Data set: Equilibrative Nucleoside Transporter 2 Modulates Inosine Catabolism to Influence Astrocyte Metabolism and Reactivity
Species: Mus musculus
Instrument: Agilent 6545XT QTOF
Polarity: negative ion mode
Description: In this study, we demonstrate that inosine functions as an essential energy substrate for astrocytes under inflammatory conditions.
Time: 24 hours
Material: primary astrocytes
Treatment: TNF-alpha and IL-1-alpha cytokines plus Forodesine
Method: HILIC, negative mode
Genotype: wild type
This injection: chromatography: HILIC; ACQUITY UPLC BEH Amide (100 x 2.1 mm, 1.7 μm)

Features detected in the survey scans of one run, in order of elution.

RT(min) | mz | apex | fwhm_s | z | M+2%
5.18 | 136.9 | 3.7e2 | 5 | - | -
5.19 | 61.0 | 3.2e2 | 4 | - | -
5.43 | 412.9 | 3.6e2 | 3 | - | -
5.44 | 198.9 | 3.3e2 | 7 | - | -
5.65 | 189.0 | 3.6e2 | 3 | - | -
5.72 | 123.0 | 3.6e2 | 4 | - | -
5.74 | 193.0 | 2.4e2 | 4 | - | -
5.76 | 96.0 | 2.9e2 | 4 | - | -
5.77 | 67.0 | 3.7e2 | 8 | - | -
5.84 | 259.0 | 3.6e2 | 3 | - | -
5.86 | 165.0 | 3.2e2 | 4 | - | -
5.87 | 155.0 | 3.6e2 | 12 | - | -
5.87 | 435.1 | 2.4e2 | 3 | - | -
5.89 | 402.0 | 3.6e2 | 3 | - | -
5.90 | 201.0 | 3.5e2 | 5 | - | -
5.91 | 134.0 | 3.5e2 | 2 | - | -
5.91 | 128.0 | 3.2e2 | 2 | - | -
5.95 | 173.0 | 2.9e2 | 6 | - | -
5.98 | 294.0 | 3.6e2 | 9 | - | -
6.02 | 164.0 | 2.8e2 | 6 | - | -
6.09 | 173.1 | 3.4e2 | 2 | - | -
6.12 | 197.0 | 3.5e2 | 4 | - | -
6.12 | 141.0 | 3.3e2 | 6 | - | -
6.16 | 520.9 | 3.4e2 | 4 | - | -
6.18 | 338.0 | 2.9e2 | 3 | - | -
6.20 | 123.9 | 3.2e2 | 4 | - | -
6.24 | 435.1 | 3.2e2 | 3 | - | -
6.24 | 192.0 | 2.9e2 | 4 | - | -
6.41 | 155.9 | 2.8e2 | 3 | - | -
6.47 | 265.1 | 3.6e2 | 10 | - | -
6.48 | 192.0 | 3.1e2 | 3 | - | -
6.52 | 259.6 | 2.8e2 | 3 | - | -
6.57 | 80.9 | 2.9e2 | 4 | - | -
6.83 | 116.9 | 3.6e2 | 41 | - | -
7.09 | 234.0 | 3.5e2 | 3 | - | -
7.18 | 167.0 | 2.6e2 | 3 | - | -
7.27 | 80.9 | 2.7e2 | 2 | - | -
7.46 | 292.9 | 2.8e2 | 8 | - | -
7.54 | 116.9 | 3.4e2 | 15 | - | -
7.54 | 257.0 | 3.3e2 | 9 | - | -
7.61 | 991.6 | 3.4e2 | 2 | - | -
7.74 | 80.9 | 3.2e2 | 7 | - | -
7.82 | 258.9 | 2.8e2 | 12 | - | -
7.85 | 417.1 | 3.1e2 | 5 | - | -
7.98 | 417.1 | 3.5e2 | 7 | - | -
8.08 | 221.0 | 2.9e2 | 15 | - | -
8.15 | 258.9 | 3.2e2 | 17 | - | -
8.18 | 417.1 | 3.1e2 | 6 | - | -
8.25 | 477.7 | 3.5e2 | 5 | - | -
8.25 | 116.9 | 3.5e2 | 23 | - | -
8.32 | 167.0 | 3.5e2 | 26 | - | -
8.33 | 120.0 | 3.1e2 | 5 | - | -
8.41 | 416.1 | 3.1e2 | 18 | - | -
8.55 | 483.4 | 2.8e2 | 6 | - | -
8.55 | 426.1 | 2.5e2 | 4 | - | -
8.63 | 436.1 | 3.2e2 | 19 | - | -
8.64 | 477.7 | 3.5e2 | 8 | - | -
8.68 | 483.7 | 3.5e2 | 16 | - | -
8.69 | 233.0 | 2.8e2 | 8 | - | -
8.71 | 336.9 | 3.5e2 | 13 | - | -
8.74 | 116.9 | 2.9e2 | 3 | - | -
8.74 | 416.1 | 2.5e2 | 5 | - | -
8.75 | 234.9 | 2.7e2 | 2 | - | -
8.76 | 66.0 | 2.5e2 | 9 | - | -
8.80 | 120.0 | 3.2e2 | 13 | - | -
8.84 | 80.9 | 3.6e2 | 17 | - | -
8.84 | 198.0 | 3.0e2 | 29 | - | -
8.85 | 336.9 | 2.6e2 | 2 | - | -
8.90 | 221.0 | 2.8e2 | 9 | - | -
8.93 | 83.0 | 3.1e2 | 7 | - | -
8.94 | 66.0 | 2.7e2 | 3 | - | -
9.10 | 477.7 | 3.6e2 | 16 | - | -
9.12 | 80.9 | 3.1e2 | 7 | - | -
9.20 | 416.1 | 3.2e2 | 8 | - | -
9.22 | 66.0 | 3.1e2 | 5 | - | -
9.28 | 483.4 | 3.2e2 | 7 | - | -
9.29 | 120.0 | 3.0e2 | 5 | - | -
9.32 | 116.9 | 3.3e2 | 4 | - | -
9.33 | 80.9 | 3.1e2 | 7 | - | -
9.34 | 120.0 | 3.6e2 | 8 | - | -
9.36 | 372.1 | 2.9e2 | 4 | - | -
9.36 | 233.0 | 2.7e2 | 5 | - | -
9.42 | 199.0 | 2.7e2 | 7 | - | -
9.44 | 484.1 | 3.2e2 | 11 | - | -
9.44 | 426.1 | 3.5e2 | 8 | - | -
9.45 | 221.0 | 3.1e2 | 4 | - | -
9.46 | 233.0 | 2.9e2 | 2 | - | -
9.49 | 66.0 | 3.1e2 | 30 | - | -
9.50 | 116.9 | 3.4e2 | 4 | - | -
9.52 | 272.1 | 2.8e2 | 6 | - | -
9.52 | 137.9 | 2.6e2 | 6 | - | -
9.55 | 456.1 | 3.2e2 | 3 | - | -
9.59 | 83.0 | 3.3e2 | 13 | - | -
9.63 | 120.0 | 3.7e2 | 7 | - | -
9.63 | 467.1 | 2.6e2 | 4 | - | -
9.65 | 372.1 | 2.9e2 | 7 | - | -
9.69 | 484.1 | 3.2e2 | 10 | - | -
9.69 | 456.0 | 2.8e2 | 4 | - | -
9.69 | 544.4 | 3.0e2 | 3 | - | -
9.69 | 301.0 | 2.9e2 | 5 | - | -
